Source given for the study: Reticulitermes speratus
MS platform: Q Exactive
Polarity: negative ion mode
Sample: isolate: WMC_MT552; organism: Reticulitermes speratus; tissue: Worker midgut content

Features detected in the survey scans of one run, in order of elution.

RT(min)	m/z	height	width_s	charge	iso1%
25.68	474.1919	2.6e4	7	-	-
25.68	383.1894	2.2e4	12	-	-
25.68	431.1939	1.6e4	8	-	-
25.71	283.2642	2.9e4	10	-	-
25.71	480.9898	1.6e4	78	-	-
25.71	401.8823	1.6e4	77	-	-
25.71	387.8334	1.4e4	22	-	-
25.74	581.4900	2.7e4	12	-	-
25.77	418.8453	4.0e4	8	-	-
25.77	317.9655	3.9e4	100	-	-
25.77	497.7872	3.7e4	12	-	-
25.77	253.9186	3.7e4	8	-	-
25.77	363.9557	3.6e4	21	-	-
25.77	351.8677	3.5e4	16	-	-
25.77	381.8586	3.4e4	16	-	-
25.77	440.9244	3.2e4	10	-	-
25.77	550.7982	3.2e4	23	-	-
25.77	311.8519	3.2e4	8	-	-
25.77	327.9554	3.2e4	36	-	-
25.77	450.8668	3.1e4	15	-	-
25.77	342.0073	3.0e4	26	-	-
25.77	299.9606	2.9e4	31	-	-
25.77	429.8767	2.7e4	31	-	-
25.77	349.9048	2.6e4	18	-	-
25.77	508.9108	2.6e4	14	-	-
25.77	440.7916	2.4e4	36	-	-
25.77	566.7726	2.3e4	38	-	-
25.77	371.0045	2.1e4	14	-	-
25.77	257.9132	2.1e4	31	-	-
25.77	319.9053	2.1e4	12	-	-
25.77	229.9368	2.1e4	16	-	-
25.77	368.0057	2.1e4	20	-	-
25.77	508.2075	2.0e4	29	-	-
25.77	520.7760	2.0e4	16	-	-
25.77	361.9707	2.0e4	141	-	-
25.77	240.9026	1.7e4	14	-	-
25.77	221.9827	1.6e4	14	-	-
25.77	572.7901	1.6e4	85	-	-
25.77	355.1010	1.5e4	176	-	-
25.77	277.8767	1.5e4	36	-	-
